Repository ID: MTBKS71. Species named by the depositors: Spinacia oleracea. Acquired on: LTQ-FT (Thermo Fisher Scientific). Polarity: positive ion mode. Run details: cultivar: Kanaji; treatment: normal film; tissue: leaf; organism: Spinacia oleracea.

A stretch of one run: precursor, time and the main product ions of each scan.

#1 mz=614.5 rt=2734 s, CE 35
[313.3, 7], [333.3, 7], [335.4, 11], [337.3, 11],
[355.3, 6], [475.2, 6], [489.4, 12], [503.4, 19],
[504.3, 12], [521.4, 49], [522.4, 19], [529.4, 10],
[539.4, 28], [540.4, 12], [557.4, 6], [577.4, 10],
[595.4, 100], [596.5, 35]

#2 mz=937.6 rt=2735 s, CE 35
[331.2, 3], [347.2, 2], [348.1, 2], [405.3, 2],
[406.1, 5], [497.4, 32], [498.2, 4], [519.5, 13],
[520.3, 6], [659.3, 100], [660.3, 23], [681.4, 99],
[682.1, 2], [684.7, 4], [694.5, 2], [775.4, 13],
[776.2, 5]

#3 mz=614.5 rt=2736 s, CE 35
[335.3, 9], [337.2, 12], [355.3, 8], [489.4, 12],
[503.3, 27], [504.4, 9], [515.3, 7], [517.3, 7],
[521.4, 60], [522.5, 19], [529.3, 10], [539.4, 29],
[540.4, 10], [543.3, 11], [557.5, 10], [577.4, 7],
[595.4, 100], [596.5, 37]

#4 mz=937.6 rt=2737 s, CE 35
[356.7, 4], [363.3, 8], [365.5, 4], [405.7, 4],
[497.5, 18], [519.4, 9], [520.4, 5], [611.3, 3],
[659.3, 100], [660.3, 7], [681.2, 83], [681.8, 3],
[682.7, 2], [692.6, 2], [723.6, 2], [775.4, 25],
[851.4, 7], [909.3, 4]

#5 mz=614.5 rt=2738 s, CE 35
[335.3, 16], [337.4, 14], [341.2, 7], [475.5, 7],
[489.4, 11], [503.3, 26], [504.4, 9], [515.4, 8],
[521.3, 65], [522.4, 21], [529.4, 10], [539.5, 30],
[540.4, 11], [543.4, 7], [557.4, 9], [577.4, 8],
[595.4, 100], [596.4, 39]

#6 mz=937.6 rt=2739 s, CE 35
[335.3, 4], [347.1, 3], [361.0, 3], [405.2, 10],
[405.9, 2], [411.2, 2], [497.2, 10], [519.4, 16],
[520.1, 1], [599.5, 2], [659.3, 100], [660.6, 3],
[681.4, 93], [682.6, 5], [775.2, 11], [909.0, 6]

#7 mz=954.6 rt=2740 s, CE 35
[333.4, 11], [337.4, 6], [405.0, 8], [435.5, 6],
[437.5, 11], [451.3, 5], [477.2, 5], [503.2, 6],
[515.3, 14], [539.2, 6], [559.4, 5], [595.2, 17],
[613.4, 100], [628.7, 5], [736.2, 6], [775.3, 6],
[785.5, 4], [872.7, 5]

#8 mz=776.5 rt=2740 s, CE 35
[308.2, 9], [374.5, 9], [479.4, 11], [488.3, 16],
[506.6, 8], [613.5, 20], [614.5, 100], [623.9, 10],
[666.5, 8], [686.3, 9], [698.2, 9], [701.8, 10],
[703.0, 9], [704.4, 11], [722.3, 10], [740.5, 45],
[757.8, 30], [758.5, 40]

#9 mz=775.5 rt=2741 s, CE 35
[357.5, 4], [423.0, 4], [461.2, 5], [497.2, 5],
[539.5, 4], [569.6, 3], [571.5, 3], [595.5, 10],
[611.6, 8], [613.3, 100], [655.6, 3], [679.5, 11],
[697.2, 9], [702.0, 5], [703.6, 4], [721.5, 17],
[739.4, 30], [757.3, 36]

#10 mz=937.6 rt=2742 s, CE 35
[346.9, 5], [405.0, 3], [431.1, 2], [497.2, 18],
[498.5, 2], [519.4, 19], [520.4, 4], [609.4, 2],
[625.3, 5], [631.6, 2], [659.3, 100], [660.3, 3],
[681.4, 74], [682.5, 6], [775.5, 15], [777.0, 3],
[859.4, 2], [921.4, 2]

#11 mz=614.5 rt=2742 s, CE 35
[241.3, 8], [333.2, 8], [335.2, 14], [337.3, 15],
[475.3, 6], [489.4, 12], [503.3, 25], [504.4, 10],
[521.4, 56], [522.4, 20], [529.3, 7], [539.3, 34],
[540.5, 11], [543.5, 10], [557.5, 8], [577.4, 8],
[595.4, 100], [596.4, 36]

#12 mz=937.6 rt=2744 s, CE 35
[335.9, 1], [347.0, 6], [365.3, 3], [497.3, 8],
[519.2, 17], [520.2, 2], [659.4, 83], [660.4, 17],
[681.4, 100], [682.4, 20], [775.7, 9], [776.5, 4],
[777.3, 3], [866.5, 2], [919.6, 3]

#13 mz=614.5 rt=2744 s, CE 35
[241.2, 7], [259.3, 7], [335.3, 8], [337.3, 9],
[475.2, 7], [489.4, 13], [503.3, 20], [504.4, 8],
[517.3, 9], [521.4, 47], [522.4, 21], [529.4, 7],
[539.4, 35], [540.4, 10], [557.4, 10], [577.4, 10],
[595.4, 100], [596.4, 39]

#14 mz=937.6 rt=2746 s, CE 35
[347.3, 7], [363.0, 5], [405.1, 9], [417.0, 2],
[440.0, 2], [497.2, 15], [519.4, 20], [601.7, 2],
[613.1, 2], [659.3, 86], [660.3, 8], [681.3, 100],
[682.3, 8], [775.6, 9], [829.5, 3], [892.0, 2],
[909.5, 3], [910.3, 2]

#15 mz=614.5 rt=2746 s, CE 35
[241.2, 8], [333.2, 8], [335.3, 13], [337.3, 11],
[489.4, 11], [503.3, 29], [504.4, 10], [517.4, 9],
[521.4, 61], [522.5, 18], [529.4, 11], [539.4, 34],
[540.5, 12], [543.5, 9], [557.4, 12], [577.4, 8],
[595.4, 100], [596.5, 44]

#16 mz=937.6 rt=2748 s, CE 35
[301.5, 2], [343.2, 1], [347.3, 1], [364.9, 4],
[405.5, 1], [474.9, 1], [497.3, 16], [498.2, 1],
[519.3, 13], [609.4, 1], [659.4, 90], [660.4, 9],
[681.3, 100], [682.4, 9], [775.3, 16], [834.0, 6],
[856.4, 1]

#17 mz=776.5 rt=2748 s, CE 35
[239.1, 8], [369.2, 7], [460.4, 7], [478.5, 9],
[482.5, 11], [532.5, 16], [572.6, 11], [612.3, 8],
[613.4, 18], [614.5, 100], [638.1, 6], [653.8, 14],
[698.5, 6], [702.3, 31], [704.5, 15], [722.3, 17],
[740.4, 29], [758.3, 54]

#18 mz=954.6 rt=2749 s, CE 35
[313.8, 7], [367.7, 6], [389.3, 10], [433.1, 7],
[473.8, 6], [503.6, 20], [515.4, 6], [517.2, 10],
[521.2, 16], [595.5, 20], [613.5, 100], [659.4, 9],
[671.4, 8], [773.2, 5], [872.8, 24], [873.5, 12],
[882.3, 8], [925.8, 8]

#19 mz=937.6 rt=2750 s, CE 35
[335.1, 1], [347.1, 2], [405.0, 2], [497.4, 17],
[498.6, 2], [519.4, 7], [542.5, 3], [659.3, 88],
[660.4, 4], [677.4, 2], [681.3, 100], [682.4, 3],
[775.5, 11], [776.6, 2], [919.3, 5]

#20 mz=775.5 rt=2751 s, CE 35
[405.4, 7], [475.4, 12], [479.3, 8], [497.2, 5],
[521.6, 6], [611.4, 7], [613.4, 100], [637.5, 8],
[652.0, 8], [655.3, 10], [679.7, 6], [696.8, 5],
[697.6, 13], [701.8, 6], [703.5, 12], [721.2, 18],
[739.2, 30], [757.6, 31]

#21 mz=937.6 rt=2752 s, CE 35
[301.2, 1], [347.2, 4], [405.3, 10], [496.8, 1],
[497.4, 11], [519.3, 19], [659.4, 80], [660.5, 8],
[681.3, 100], [682.2, 8], [775.5, 15], [776.4, 2],
[909.8, 3], [912.0, 2]

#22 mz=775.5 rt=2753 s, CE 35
[349.3, 7], [367.3, 6], [495.1, 6], [497.0, 7],
[543.2, 7], [577.3, 6], [585.6, 10], [613.5, 100],
[625.4, 9], [647.4, 6], [649.3, 7], [662.1, 5],
[679.2, 6], [697.4, 19], [701.9, 11], [703.3, 32],
[739.5, 16], [757.2, 25]

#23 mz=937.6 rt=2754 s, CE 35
[335.4, 1], [347.0, 8], [405.1, 10], [421.2, 2],
[497.4, 10], [498.3, 2], [519.2, 8], [567.2, 2],
[571.4, 1], [580.5, 2], [659.4, 98], [660.5, 4],
[681.4, 100], [682.3, 10], [775.4, 13], [777.0, 2],
[797.5, 2], [909.5, 1]

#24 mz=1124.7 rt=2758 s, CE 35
[863.4, 4], [864.4, 4], [898.5, 2], [948.5, 2],
[949.6, 2], [994.5, 6], [995.6, 8], [1037.6, 5],
[1038.6, 6], [1062.7, 2], [1065.6, 78], [1066.6, 100],
[1067.6, 5], [1095.5, 2], [1096.6, 4], [1105.6, 17],
[1106.5, 25], [1107.6, 2]

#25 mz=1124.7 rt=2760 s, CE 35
[863.4, 2], [864.5, 5], [898.5, 1], [899.5, 2],
[949.5, 2], [994.6, 5], [995.6, 9], [1037.5, 2],
[1038.5, 6], [1062.7, 1], [1065.6, 56], [1066.6, 100],
[1067.7, 8], [1095.5, 2], [1096.5, 3], [1105.8, 13],
[1106.6, 24], [1107.7, 2]

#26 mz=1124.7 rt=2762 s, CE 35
[863.4, 4], [864.5, 4], [882.6, 1], [898.5, 2],
[949.6, 3], [994.5, 6], [995.6, 8], [1037.5, 4],
[1038.6, 6], [1062.6, 2], [1065.6, 62], [1066.6, 100],
[1067.7, 5], [1095.5, 1], [1096.6, 4], [1105.5, 14],
[1106.6, 26], [1107.7, 2]

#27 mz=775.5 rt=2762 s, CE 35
[316.1, 16], [387.4, 16], [401.5, 8], [431.6, 6],
[443.4, 10], [519.3, 7], [545.3, 5], [548.8, 5],
[613.6, 100], [625.2, 9], [645.4, 21], [701.9, 19],
[709.5, 6], [721.4, 16], [726.0, 8], [738.8, 10],
[739.7, 31], [757.5, 27]

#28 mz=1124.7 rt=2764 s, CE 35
[863.5, 4], [864.5, 4], [898.5, 2], [899.6, 2],
[948.6, 2], [949.6, 2], [994.6, 7], [995.5, 10],
[1037.6, 4], [1038.5, 7], [1062.8, 2], [1065.6, 82],
[1066.6, 100], [1067.5, 6], [1095.6, 3], [1096.6, 4],
[1105.5, 20], [1106.6, 28]

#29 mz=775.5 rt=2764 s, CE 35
[405.3, 9], [461.3, 13], [463.4, 8], [486.3, 16],
[519.2, 8], [521.2, 10], [543.7, 6], [611.6, 11],
[613.5, 100], [635.5, 8], [671.4, 6], [697.4, 8],
[701.8, 16], [721.5, 20], [739.3, 16], [756.9, 12],
[757.5, 28], [758.3, 10]

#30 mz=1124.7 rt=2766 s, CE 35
[863.5, 4], [864.4, 3], [898.5, 3], [899.6, 2],
[948.5, 2], [949.6, 2], [994.6, 7], [995.6, 8],
[1037.6, 5], [1038.6, 7], [1062.6, 2], [1065.5, 100],
[1066.6, 92], [1067.6, 3], [1095.5, 3], [1096.5, 3],
[1105.6, 22], [1106.6, 23]

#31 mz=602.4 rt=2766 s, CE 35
[203.2, 8], [207.2, 12], [221.1, 45], [222.1, 12],
[287.2, 13], [301.3, 8], [302.3, 11], [378.4, 14],
[393.4, 14], [394.3, 15], [491.3, 9], [492.4, 27],
[509.2, 21], [510.4, 21], [565.5, 10], [566.4, 22],
[583.3, 65], [584.4, 100]

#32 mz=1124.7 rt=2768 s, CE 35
[863.5, 2], [864.4, 4], [898.5, 1], [899.5, 1],
[949.6, 2], [994.5, 3], [995.6, 9], [1037.5, 2],
[1038.6, 6], [1062.7, 2], [1065.5, 43], [1066.6, 100],
[1067.6, 6], [1095.6, 1], [1096.6, 4], [1105.7, 11],
[1106.7, 25], [1107.7, 2]

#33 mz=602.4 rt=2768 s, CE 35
[209.3, 10], [221.2, 38], [222.2, 13], [287.3, 9],
[377.3, 8], [385.4, 11], [393.3, 22], [394.3, 11],
[404.3, 10], [421.4, 11], [491.4, 30], [492.2, 12],
[509.4, 25], [510.5, 11], [565.4, 14], [566.4, 16],
[583.4, 95], [584.4, 100]

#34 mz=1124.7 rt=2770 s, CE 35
[863.5, 4], [864.5, 3], [898.5, 3], [899.5, 2],
[948.6, 2], [949.6, 2], [994.6, 8], [995.5, 8],
[1037.5, 5], [1038.5, 7], [1062.7, 2], [1065.6, 92],
[1066.6, 100], [1067.5, 4], [1095.5, 3], [1096.5, 4],
[1105.6, 22], [1106.6, 27]

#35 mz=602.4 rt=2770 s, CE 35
[221.3, 41], [222.2, 12], [285.4, 10], [301.3, 12],
[367.3, 10], [375.2, 11], [377.2, 11], [393.2, 14],
[394.4, 19], [421.3, 17], [491.4, 15], [492.3, 18],
[509.4, 20], [510.3, 26], [565.3, 9], [566.4, 29],
[583.4, 90], [584.3, 100]

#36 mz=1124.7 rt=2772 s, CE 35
[863.4, 4], [864.5, 4], [898.5, 2], [899.5, 2],
[949.6, 2], [994.5, 6], [995.6, 9], [1037.6, 3],
[1038.6, 6], [1062.7, 2], [1065.6, 70], [1066.6, 100],
[1067.6, 6], [1095.5, 2], [1096.6, 4], [1105.6, 16],
[1106.5, 26], [1107.7, 2]

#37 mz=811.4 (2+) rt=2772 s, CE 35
[308.3, 4], [666.1, 20], [680.0, 60], [680.8, 10],
[722.3, 10], [723.1, 9], [727.6, 4], [736.6, 100],
[737.5, 17], [788.1, 17], [793.1, 7], [1065.3, 9],
[1066.4, 5], [1164.4, 18], [1165.5, 13], [1166.5, 5],
[1221.5, 9], [1222.5, 8]

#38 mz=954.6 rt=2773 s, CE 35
[315.4, 12], [333.4, 11], [389.2, 17], [437.3, 10],
[465.4, 19], [483.3, 7], [521.6, 53], [591.7, 26],
[595.6, 22], [613.5, 100], [660.7, 8], [697.6, 14],
[698.5, 23], [739.2, 26], [809.9, 27], [893.3, 9],
[918.9, 9], [937.7, 7]

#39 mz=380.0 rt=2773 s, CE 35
[310.0, 8], [311.0, 29], [312.0, 100]

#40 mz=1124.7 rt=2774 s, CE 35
[863.4, 3], [864.5, 3], [899.6, 2], [949.5, 3],
[967.7, 1], [994.5, 4], [995.5, 9], [1037.6, 3],
[1038.6, 6], [1062.6, 2], [1065.5, 50], [1066.5, 100],
[1067.6, 5], [1095.6, 2], [1096.6, 4], [1105.6, 12],
[1106.6, 24], [1107.6, 2]

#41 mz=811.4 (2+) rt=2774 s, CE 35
[665.8, 11], [666.4, 10], [680.0, 62], [680.9, 15],
[722.6, 20], [727.7, 10], [736.6, 100], [737.5, 16],
[787.9, 7], [788.5, 10], [793.5, 7], [994.4, 5],
[1065.4, 9], [1066.5, 6], [1164.5, 22], [1165.5, 15],
[1221.6, 11], [1222.5, 8]

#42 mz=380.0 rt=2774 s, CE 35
[310.1, 14], [311.2, 57], [312.0, 100]

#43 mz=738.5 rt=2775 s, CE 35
[597.4, 100]

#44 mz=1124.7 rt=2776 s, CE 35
[863.5, 3], [864.4, 3], [898.6, 2], [899.6, 2],
[949.6, 2], [967.5, 2], [994.6, 5], [995.5, 8],
[1037.6, 3], [1038.6, 5], [1062.7, 2], [1065.5, 62],
[1066.5, 100], [1067.5, 5], [1095.5, 2], [1096.5, 3],
[1105.6, 12], [1106.6, 25]

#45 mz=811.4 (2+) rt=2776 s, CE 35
[666.0, 25], [679.8, 38], [680.5, 40], [722.6, 18],
[727.9, 9], [736.5, 100], [737.4, 21], [787.8, 9],
[788.5, 11], [793.7, 11], [994.4, 4], [1065.4, 9],
[1066.5, 6], [1164.5, 19], [1165.5, 16], [1166.4, 4],
[1221.5, 10], [1222.5, 8]

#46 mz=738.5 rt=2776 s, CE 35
[597.4, 100]

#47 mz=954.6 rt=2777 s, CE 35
[317.1, 24], [482.3, 5], [548.4, 8], [567.6, 3],
[585.5, 8], [595.6, 19], [611.4, 6], [613.6, 100],
[708.7, 4], [743.3, 7], [792.1, 10], [809.5, 4],
[869.4, 7], [873.3, 40], [896.1, 9], [935.7, 12],
[936.6, 21], [937.5, 8]

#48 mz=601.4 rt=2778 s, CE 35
[185.3, 6], [197.0, 4], [203.1, 4], [207.3, 5],
[209.2, 7], [221.3, 25], [237.4, 4], [286.3, 4],
[357.3, 5], [367.3, 4], [375.4, 6], [393.2, 17],
[477.2, 5], [491.3, 18], [509.3, 20], [527.1, 4],
[565.5, 10], [583.3, 100]

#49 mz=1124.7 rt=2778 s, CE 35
[768.5, 1], [863.4, 2], [864.4, 4], [899.5, 2],
[949.6, 3], [994.6, 3], [995.5, 9], [1037.6, 1],
[1038.6, 7], [1062.7, 2], [1065.7, 43], [1066.5, 100],
[1067.6, 7], [1078.7, 2], [1096.6, 4], [1105.7, 9],
[1106.6, 29], [1107.6, 2]

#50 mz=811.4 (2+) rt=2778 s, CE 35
[665.8, 10], [666.5, 16], [679.7, 36], [680.3, 35],
[681.0, 12], [722.6, 16], [727.6, 7], [736.6, 100],
[737.4, 15], [787.8, 6], [788.5, 9], [793.2, 7],
[1065.4, 13], [1066.4, 7], [1164.5, 17], [1165.4, 14],
[1221.4, 9], [1222.5, 8]

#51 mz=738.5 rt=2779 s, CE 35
[597.4, 100]

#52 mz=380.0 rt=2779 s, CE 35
[310.2, 14], [311.2, 45], [312.0, 100]

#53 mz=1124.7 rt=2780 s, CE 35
[863.5, 2], [864.5, 3], [899.4, 2], [949.5, 2],
[966.8, 1], [994.5, 4], [995.5, 8], [1037.8, 3],
[1038.6, 5], [1062.6, 2], [1065.6, 39], [1066.6, 100],
[1067.6, 8], [1095.5, 1], [1096.6, 4], [1105.7, 10],
[1106.6, 22], [1107.7, 2]

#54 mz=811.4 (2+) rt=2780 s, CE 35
[666.1, 20], [667.1, 5], [679.8, 32], [680.5, 45],
[722.7, 17], [727.9, 11], [736.6, 100], [737.4, 23],
[788.1, 17], [789.0, 5], [793.1, 9], [1065.4, 9],
[1066.5, 6], [1164.5, 20], [1165.5, 14], [1166.5, 5],
[1221.5, 10], [1222.5, 10]

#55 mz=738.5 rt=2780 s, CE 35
[597.3, 100]

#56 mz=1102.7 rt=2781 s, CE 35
[339.2, 7], [391.2, 7], [485.3, 15], [486.2, 21],
[487.3, 7], [504.4, 9], [607.4, 16], [608.3, 12],
[647.3, 27], [648.3, 31], [665.2, 76], [666.3, 100],
[892.3, 12], [893.3, 7], [971.4, 7], [1043.9, 9],
[1044.6, 22], [1084.6, 42]

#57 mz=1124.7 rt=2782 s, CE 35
[863.4, 4], [864.5, 3], [899.5, 2], [948.7, 2],
[949.6, 2], [994.6, 8], [995.5, 8], [1037.6, 4],
[1038.6, 5], [1061.7, 2], [1062.8, 2], [1065.5, 83],
[1066.5, 100], [1067.7, 4], [1095.5, 2], [1096.5, 3],
[1105.6, 20], [1106.6, 27]

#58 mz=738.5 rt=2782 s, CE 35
[597.4, 100]

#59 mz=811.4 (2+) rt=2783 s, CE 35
[666.0, 37], [666.9, 9], [679.8, 61], [680.5, 64],
[722.6, 34], [736.3, 91], [737.0, 100], [787.8, 15],
[788.5, 15], [793.1, 11], [994.4, 13], [1065.5, 17],
[1066.5, 10], [1164.5, 36], [1165.5, 19], [1166.5, 9],
[1221.5, 16], [1222.5, 12]

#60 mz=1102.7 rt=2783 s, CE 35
[339.1, 9], [485.3, 25], [486.2, 27], [487.3, 7],
[504.1, 6], [514.5, 6], [607.2, 12], [608.2, 12],
[647.2, 30], [648.2, 25], [665.2, 100], [666.2, 98],
[891.4, 6], [892.5, 9], [1043.3, 7], [1044.4, 17],
[1083.6, 11], [1084.5, 39]

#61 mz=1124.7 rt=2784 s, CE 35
[863.5, 3], [864.5, 3], [881.4, 1], [899.5, 1],
[948.5, 1], [949.6, 2], [994.6, 5], [995.6, 9],
[1037.5, 4], [1038.6, 6], [1062.7, 2], [1065.6, 43],
[1066.6, 100], [1067.7, 5], [1095.7, 1], [1096.6, 4],
[1105.6, 10], [1106.6, 22]

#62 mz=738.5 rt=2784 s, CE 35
[597.4, 100]

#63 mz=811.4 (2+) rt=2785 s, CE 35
[665.7, 11], [666.5, 11], [679.7, 37], [680.5, 33],
[722.6, 17], [727.6, 6], [736.5, 100], [737.4, 19],
[788.0, 16], [792.8, 4], [793.6, 8], [1065.4, 9],
[1066.4, 8], [1164.4, 20], [1165.5, 13], [1166.5, 5],
[1221.5, 9], [1222.5, 8]

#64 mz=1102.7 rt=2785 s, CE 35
[339.2, 10], [391.3, 8], [485.3, 25], [486.3, 21],
[514.3, 6], [607.2, 13], [608.2, 10], [647.2, 36],
[648.2, 35], [665.3, 100], [666.3, 93], [892.4, 10],
[893.4, 10], [971.6, 6], [988.7, 7], [1044.4, 28],
[1083.6, 8], [1084.6, 34]

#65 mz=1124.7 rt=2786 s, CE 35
[863.4, 4], [864.4, 3], [898.6, 2], [948.6, 2],
[949.7, 2], [994.6, 9], [995.6, 8], [1037.6, 5],
[1038.6, 7], [1062.8, 2], [1065.6, 84], [1066.6, 100],
[1067.6, 6], [1095.5, 3], [1096.5, 4], [1105.6, 20],
[1106.6, 26], [1107.6, 2]

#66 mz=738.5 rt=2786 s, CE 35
[597.4, 100]

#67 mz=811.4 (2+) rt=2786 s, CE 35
[666.1, 37], [679.8, 63], [680.4, 74], [722.6, 29],
[723.4, 9], [727.8, 8], [736.3, 96], [737.0, 100],
[788.1, 24], [793.1, 11], [994.4, 12], [1065.4, 17],
[1066.4, 12], [1164.5, 38], [1165.5, 24], [1166.5, 8],
[1221.5, 16], [1222.5, 13]

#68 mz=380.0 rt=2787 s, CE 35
[310.0, 8], [311.0, 28], [312.0, 100]

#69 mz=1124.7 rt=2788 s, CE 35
[863.5, 4], [864.6, 3], [898.5, 3], [948.5, 2],
[949.7, 2], [994.5, 9], [995.6, 7], [1037.6, 6],
[1038.6, 6], [1061.7, 2], [1062.8, 2], [1065.6, 100],
[1066.6, 91], [1067.5, 3], [1095.5, 3], [1096.6, 4],
[1105.6, 24], [1106.6, 23]

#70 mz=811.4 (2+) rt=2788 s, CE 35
[666.1, 24], [679.7, 33], [680.5, 49], [722.7, 18],
[727.9, 5], [736.6, 100], [737.4, 17], [788.1, 16],
[793.4, 4], [794.0, 7], [994.4, 5], [1065.4, 8],
[1066.4, 6], [1164.4, 23], [1165.5, 18], [1166.6, 4],
[1221.5, 12], [1222.5, 9]

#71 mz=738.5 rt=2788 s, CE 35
[597.3, 100]

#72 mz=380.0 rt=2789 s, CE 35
[310.1, 10], [311.1, 33], [312.0, 100]

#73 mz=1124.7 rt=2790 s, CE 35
[863.5, 3], [864.5, 3], [898.5, 2], [948.6, 2],
[949.6, 2], [994.5, 6], [995.6, 8], [1037.5, 5],
[1038.6, 6], [1062.7, 2], [1065.6, 71], [1066.6, 100],
[1067.6, 7], [1095.5, 3], [1096.7, 3], [1105.5, 18],
[1106.6, 25], [1107.7, 2]

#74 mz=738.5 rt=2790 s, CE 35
[597.4, 100]
